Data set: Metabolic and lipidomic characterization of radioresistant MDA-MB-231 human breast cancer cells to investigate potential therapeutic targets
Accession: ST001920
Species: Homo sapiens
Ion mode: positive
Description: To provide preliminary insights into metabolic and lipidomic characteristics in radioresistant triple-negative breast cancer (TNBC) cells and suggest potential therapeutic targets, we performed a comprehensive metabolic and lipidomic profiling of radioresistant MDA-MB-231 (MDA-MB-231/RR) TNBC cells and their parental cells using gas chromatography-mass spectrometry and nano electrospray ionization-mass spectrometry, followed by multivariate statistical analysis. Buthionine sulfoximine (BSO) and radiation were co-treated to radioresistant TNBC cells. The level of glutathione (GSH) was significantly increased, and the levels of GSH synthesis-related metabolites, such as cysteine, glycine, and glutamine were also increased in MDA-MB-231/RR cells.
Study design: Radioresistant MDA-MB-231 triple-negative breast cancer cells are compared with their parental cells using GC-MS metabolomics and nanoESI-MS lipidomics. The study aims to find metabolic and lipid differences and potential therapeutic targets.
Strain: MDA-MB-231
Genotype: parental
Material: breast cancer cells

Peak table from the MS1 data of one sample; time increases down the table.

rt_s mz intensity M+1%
106 629.4 1.1e4 45
106 629.9 1.1e4 48
106 632.4 1.1e4 -
106 509.5 1.1e4 -
106 593.0 1.1e4 -
106 835.7 1.1e4 83
106 631.8 1.1e4 -
106 630.7 1.1e4 -
106 599.2 1.1e4 -
106 627.8 1.1e4 -
106 600.2 1.1e4 -
106 835.4 1.1e4 -
106 632.8 1.1e4 -
106 600.9 1.1e4 -
106 798.5 1.1e4 79
106 601.2 1.1e4 -
106 808.7 1.1e4 -
106 827.2 1.1e4 76
106 836.4 1.0e4 81
106 835.0 1.0e4 -
106 621.6 1.0e4 -
106 599.8 1.0e4 -
106 626.2 1.0e4 -
106 808.9 1.0e4 -
106 627.4 1.0e4 -
106 593.9 1.0e4 -
106 812.6 1.0e4 -
106 625.8 1.0e4 -
106 622.7 9.7e3 -
106 833.9 9.6e3 70
106 1058.2 9.6e3 70
106 608.3 9.6e3 -
106 834.2 9.6e3 -
106 627.2 9.6e3 -
106 591.2 9.5e3 -
106 591.6 9.5e3 -
106 633.3 9.4e3 -
106 633.0 9.4e3 -
106 1073.4 9.4e3 -
106 606.9 9.4e3 -
106 643.4 9.3e3 -
106 644.6 9.3e3 -
106 797.1 9.3e3 -
107 817.8 9.5e3 -
107 825.1 9.5e3 -
108 507.0 1.2e4 -
113 610.2 2.1e4 -
113 613.0 2.0e4 -
113 609.7 1.9e4 -
113 592.5 1.9e4 -
113 578.5 1.7e4 54
113 760.7 1.6e4 68
113 593.8 1.6e4 -
113 608.6 1.6e4 46
113 608.4 1.6e4 46
113 593.4 1.5e4 -
113 579.0 1.5e4 -
113 594.4 1.5e4 -
113 625.0 1.4e4 -
113 616.8 1.3e4 -
113 612.2 1.3e4 -
113 626.4 1.3e4 -
113 639.3 1.3e4 -
113 592.2 1.3e4 -
113 617.2 1.3e4 -
113 630.6 1.2e4 44
113 641.1 1.2e4 58
113 663.0 1.2e4 -
113 623.0 1.2e4 -
113 614.6 1.2e4 -
113 629.3 1.2e4 -
113 624.6 1.2e4 -
113 640.8 1.2e4 -
113 633.3 1.2e4 57
113 468.0 1.1e4 -
113 576.6 1.1e4 -
113 580.6 1.1e4 -
113 607.1 1.1e4 -
113 687.0 1.1e4 38
113 801.3 1.1e4 -
113 585.5 1.1e4 38
113 596.1 1.0e4 -
113 646.6 1.0e4 63
113 628.8 1.0e4 -
113 485.4 1.0e4 -
113 623.8 1.0e4 -
113 802.6 1.0e4 -
113 596.8 1.0e4 -
113 591.7 9.9e3 -
113 656.9 9.8e3 60
113 642.0 9.8e3 -
113 598.7 9.7e3 -
113 564.4 9.7e3 -
113 802.3 9.7e3 -
113 632.2 9.7e3 -
113 649.3 9.6e3 -
113 563.6 9.6e3 -
113 632.6 9.5e3 -
113 522.4 9.5e3 50
113 685.3 9.4e3 39
113 618.3 9.4e3 -
113 590.8 9.4e3 -
113 630.1 9.4e3 -
113 591.4 9.3e3 -
113 507.0 1.6e4 -
116 615.8 2.0e4 -
116 760.9 2.0e4 -
116 613.9 2.0e4 -
116 507.2 1.9e4 53
116 595.8 1.8e4 -
116 507.7 1.8e4 47
116 611.5 1.6e4 -
116 631.7 1.6e4 -
116 627.7 1.5e4 -
116 787.7 1.4e4 -
116 617.8 1.3e4 55
116 625.9 1.2e4 -
116 595.2 1.2e4 -
116 580.0 1.2e4 -
116 633.8 1.1e4 48
116 801.9 1.1e4 -
116 601.8 1.0e4 -
116 819.8 9.7e3 -
116 819.1 9.3e3 -
117 615.1 2.0e4 48
117 506.7 2.0e4 -
117 802.8 1.4e4 74
117 760.5 1.3e4 -
117 732.6 1.2e4 41
117 787.0 1.2e4 65
117 631.0 1.1e4 -
117 630.6 1.1e4 -
117 1011.4 1.0e4 90
117 626.8 1.0e4 -
117 610.0 1.0e4 -
117 616.7 1.0e4 -
117 802.3 9.7e3 -
117 632.9 9.6e3 -
117 647.0 9.4e3 52
117 800.6 9.4e3 -
